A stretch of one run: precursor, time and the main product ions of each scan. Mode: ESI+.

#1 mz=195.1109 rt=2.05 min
strong (>30%): 195.1124
medium (5-30%): 82.9305 88.9557 98.0586 99.0443 134.0569 135.0445 138.0665 140.0458 142.0163 142.9799 149.9366 155.0274 157.0520 159.1265 166.9918 168.1192 181.9453

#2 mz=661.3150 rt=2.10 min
strong (>30%): 216.0983 402.1663 661.3174
medium (5-30%): 86.0610 102.0534 133.0653 143.0820 147.0758 154.0477 181.0698 357.1164 386.2095 422.0769 446.2239 464.5107 487.2488 510.4932 515.2404

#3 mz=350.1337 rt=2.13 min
strong (>30%): 181.0735 255.0466 350.1338
medium (5-30%): 90.0638 98.9868 111.9686 120.0816 150.9800 159.0746 175.0316 210.0831 210.9856 238.0182 238.9823 263.0925 265.0891 273.0187 289.0234

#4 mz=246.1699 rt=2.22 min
strong (>30%): 85.0289 146.0600 188.0722 246.1717
medium (5-30%): 86.0956 108.0291 115.0786 125.9874 131.9846 143.9962 144.0795 149.9855 188.9978 206.0265 225.0112 225.0952 229.9051 242.9594

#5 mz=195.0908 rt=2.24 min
strong (>30%): 195.0886
medium (5-30%): 123.0437 135.0462 138.0668 164.0525 165.0192
weak (<5%): 81.0704 83.0581 88.0183 88.0312 110.9102 110.9719 134.9798 136.0841 160.0634 163.0590 172.9884 189.0419

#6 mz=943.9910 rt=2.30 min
strong (>30%): 943.9916
medium (5-30%): 181.0929 224.0294 233.0091 296.9288 306.0212 388.0768 415.0921 420.0572 441.9104 442.9246 478.8972 675.8422 705.5540 719.1356 767.7963 787.1484 795.4854

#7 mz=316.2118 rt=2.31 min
strong (>30%): 316.2145
medium (5-30%): 102.0870 109.1133 123.1175 136.0768 143.1247 152.0348 157.0786 176.0916 197.0955 210.0937 216.1182 239.0957 239.1276 239.2537 240.1050 275.0802 296.6790

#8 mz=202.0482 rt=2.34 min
strong (>30%): 202.0488
medium (5-30%): 114.0126 114.9460 116.9762 123.0792 129.9821 129.9946 132.0842 141.9584 149.1036 159.9670 163.0134 165.0903 171.0500 177.9836 183.0399 191.0733 195.0885

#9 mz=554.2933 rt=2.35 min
strong (>30%): 110.0717 209.1403 554.2961
medium (5-30%): 138.0635 164.1161 165.1227 210.1430 237.1348 286.1400 352.1592 423.2054 509.5310
weak (<5%): 121.0774 147.0898 187.1115 238.1391 277.0662 334.1591

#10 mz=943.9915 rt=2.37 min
strong (>30%): 943.9859
medium (5-30%): 141.1026 209.1105 336.0620 370.8770 471.1387 524.8615 540.8755 570.5031 611.2758 631.9313 636.2164 667.7303 715.2968 747.0719 747.9783 812.3787 879.4107

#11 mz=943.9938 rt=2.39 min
strong (>30%): 943.9953
medium (5-30%): 143.0828 258.0016 283.0681 300.1489 326.8880 352.0595 358.9745 415.2163 481.0166 528.7979 576.0302 595.0781 670.6151 672.9027 720.3168 723.3791 826.5900

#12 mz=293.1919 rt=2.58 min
strong (>30%): 102.0918 120.0780 123.1109 145.0524 193.1369 202.1072 293.1920
medium (5-30%): 103.0628 128.1066 167.0296 172.9861 194.1394 226.0239 234.0715 253.9613 263.2249 268.1231 284.1850

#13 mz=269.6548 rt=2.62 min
strong (>30%): 120.0824
medium (5-30%): 84.0818 109.0603 116.0697 121.0873 123.1151 127.9999 136.9273 147.1176 179.0665 194.9819 199.0252 206.1149 217.0897 226.1527 237.0022 244.1610 258.1699

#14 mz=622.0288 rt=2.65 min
strong (>30%): 622.0294
medium (5-30%): 269.9363 540.0047 618.7979 619.8001
weak (<5%): 173.1314 212.9146 244.9312 245.9339 246.9250 248.9766 250.9132 267.9445 269.9948 331.9543 432.6838 455.9894 475.9902

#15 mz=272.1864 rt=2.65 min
strong (>30%): 81.0664 113.9733 115.0393 119.0843 119.8725 121.0830 124.1187 140.1314 147.1132 171.1272 186.9575 189.0083 201.0331 215.0520 229.0515 230.9719 251.0405 264.0541

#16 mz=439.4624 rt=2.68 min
strong (>30%): 110.0696 120.0809 158.0900 175.1210 193.1072 272.1758 289.1226 359.1997 437.2369
medium (5-30%): 130.1015 207.1138 221.1114 244.1512 273.1758 307.1135 371.1721 379.9854 429.7127

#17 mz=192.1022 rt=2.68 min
strong (>30%): 192.1041
medium (5-30%): 84.8838 84.9603 109.0608 112.9908 118.0625 131.0450 132.0010 133.9570 145.1024 150.1033 152.9617 155.0687 158.0611 163.9358 173.1302 175.0867 186.9322

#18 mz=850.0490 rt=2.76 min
strong (>30%): 197.0548 676.0002 808.0026 850.0502
medium (5-30%): 148.1156 167.0847 247.0583 274.0952 381.1209 428.9744 459.2393 514.1487 622.5059 631.3035 655.9738 829.4586 836.0227 847.3387

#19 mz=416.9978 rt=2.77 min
strong (>30%): 110.0704 417.0024
medium (5-30%): 84.0435 85.0822 122.0730 129.0991 140.0632 147.0729 167.0931 177.0793 195.0876 196.0907 231.1243 252.1230 266.1518 271.0626 328.6662 411.4007

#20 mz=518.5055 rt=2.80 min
strong (>30%): 110.0719 518.4988
medium (5-30%): 84.0458 114.1065 120.0101 239.1301 303.1219 304.1407 308.9285 329.0266 335.0721 365.1792 391.2158 403.1315 425.2111 434.1925 446.2327 516.6962

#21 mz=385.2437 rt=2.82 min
strong (>30%): 155.0822 254.1468 385.2454
medium (5-30%): 127.0890 129.0996 156.0829 157.0982 169.1320 180.0797 210.9025 222.0453 226.1568 231.1692 236.0131 255.1272 301.0640 359.0188 359.2478

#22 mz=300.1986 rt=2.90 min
strong (>30%): 102.0911 123.1161 193.1386 300.1991
medium (5-30%): 81.0705 145.0501 159.0668 202.1073 206.1499 216.1225 217.1307
weak (<5%): 99.0439 194.1421

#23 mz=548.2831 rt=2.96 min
strong (>30%): 526.9957 548.2841
medium (5-30%): 83.0196 133.9722 224.0830 252.0983 256.1429 267.0430 267.1685 296.8757 301.1204 357.2331 382.7707 445.2454 445.4873 507.1161 535.9957 546.2675

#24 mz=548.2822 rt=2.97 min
strong (>30%): 548.2761
medium (5-30%): 115.9598 116.0700 142.0955 188.0319 241.8701 256.1361 321.1211 330.0421 428.4536 452.9239 456.9525 465.0393 470.9851 498.4888 504.2985 526.9885 539.2564

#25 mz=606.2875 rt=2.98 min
strong (>30%): 120.0792 136.0745 182.0823 567.3632 606.2844
medium (5-30%): 86.0957 87.1005 104.1079 334.9305 378.8643 445.2513 563.6341 564.7148 568.3735 574.2960 594.7849 603.7907 604.2805

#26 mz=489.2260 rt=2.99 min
strong (>30%): 110.0721 136.0744 182.0824 285.1353 489.2274
medium (5-30%): 120.0805 129.1038 165.0524 177.0992 201.1251 212.1197 223.1232 241.1149 257.1466 258.1454 279.1453 296.1156 428.9617

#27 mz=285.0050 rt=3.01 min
strong (>30%): 117.0572 143.0730 223.9699 225.9664 267.9784
medium (5-30%): 115.0534 144.0412 145.0518 158.0835 159.0669 169.0527 211.9892 222.9800 224.9727 239.0010 265.9797 266.9850 285.0034

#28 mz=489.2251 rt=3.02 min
strong (>30%): 88.0407 120.0823 136.0754 137.0834 168.0897 182.0854 193.0993 206.0155 230.0796 279.1749 280.1756 287.2846 310.0630 323.1294 386.2132 398.9557 457.7815 489.2307

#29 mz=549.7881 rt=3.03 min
strong (>30%): 549.7846
medium (5-30%): 110.0713 130.0648 143.1178 179.0291 226.0655 227.1791 290.1268 301.9566 302.8850 347.1006 412.1579 499.3064 504.7292 507.4994 546.2971 546.9239 548.2794

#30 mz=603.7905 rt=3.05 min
strong (>30%): 120.0799 129.1041 152.0827 166.9887 177.0550 181.1021 225.0257 235.1051 242.1068 299.1353 314.1776 336.1329 375.1180 425.9842 535.0518 594.7825 596.5787 603.7900

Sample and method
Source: Homo sapiens
Acquired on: maXis 4G
Study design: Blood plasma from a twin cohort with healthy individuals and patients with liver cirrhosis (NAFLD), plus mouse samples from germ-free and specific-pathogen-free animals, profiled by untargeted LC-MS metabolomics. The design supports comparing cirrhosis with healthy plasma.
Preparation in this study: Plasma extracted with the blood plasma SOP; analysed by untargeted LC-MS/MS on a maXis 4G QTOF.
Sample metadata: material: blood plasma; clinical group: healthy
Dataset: Nobel twin study blood plasma
